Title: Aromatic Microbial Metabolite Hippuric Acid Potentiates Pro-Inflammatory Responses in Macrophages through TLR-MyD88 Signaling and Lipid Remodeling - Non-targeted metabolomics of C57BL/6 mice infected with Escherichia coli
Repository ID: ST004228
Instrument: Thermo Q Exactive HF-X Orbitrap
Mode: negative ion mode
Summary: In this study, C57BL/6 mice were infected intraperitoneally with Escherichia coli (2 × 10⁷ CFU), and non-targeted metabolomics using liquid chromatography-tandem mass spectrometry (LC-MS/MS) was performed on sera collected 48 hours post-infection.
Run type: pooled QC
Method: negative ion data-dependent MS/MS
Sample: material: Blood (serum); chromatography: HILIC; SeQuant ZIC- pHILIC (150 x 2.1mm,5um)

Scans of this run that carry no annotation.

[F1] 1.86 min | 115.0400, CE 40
55.231:152
70.233:135
72.309:151
82.482:144
86.294:152
97.931:999
111.575:151

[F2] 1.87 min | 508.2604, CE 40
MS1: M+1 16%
78.959:999
125.001:205
152.996:254
180.019:133
181.028:119
199.037:135
269.249:564
283.265:932
328.236:134
508.256:199

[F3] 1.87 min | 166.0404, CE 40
74.991:45
75.990:31
79.957:999
80.965:53
148.049:42
149.010:67
150.010:681

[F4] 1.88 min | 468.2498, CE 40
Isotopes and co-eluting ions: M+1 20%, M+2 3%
78.959:999
96.970:163
109.977:71
111.956:106
125.001:295
152.996:115
180.019:160
255.233:468
269.212:83
451.250:60

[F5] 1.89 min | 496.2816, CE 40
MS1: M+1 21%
78.959:999
96.970:107
125.001:222
152.996:137
180.019:134
255.233:646
256.237:724
257.240:799
283.265:258
297.244:96

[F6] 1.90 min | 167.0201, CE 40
68.996:293
74.991:190
78.959:98
79.957:76
93.001:55
149.010:999
150.989:229
151.007:401
152.968:50
167.020:124

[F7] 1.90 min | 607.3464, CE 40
78.959:999
82.055:270
144.872:257
152.996:606
407.036:352
414.037:341
420.022:280
423.465:312
459.247:315
460.254:642

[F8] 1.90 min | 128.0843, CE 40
56.049:301
71.014:999

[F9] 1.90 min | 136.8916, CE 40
65.001:25
78.959:18
93.035:126
99.926:57
110.985:19
132.984:11
136.892:999

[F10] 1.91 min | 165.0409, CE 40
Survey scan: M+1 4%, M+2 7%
72.993:31
74.991:106
91.022:46
119.050:35
147.045:109
149.010:999
165.041:211

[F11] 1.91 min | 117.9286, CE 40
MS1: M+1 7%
100.926:309
117.929:999

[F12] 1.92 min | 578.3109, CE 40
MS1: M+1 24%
78.959:999
152.996:823
279.234:500
304.253:485
304.750:467
458.961:520
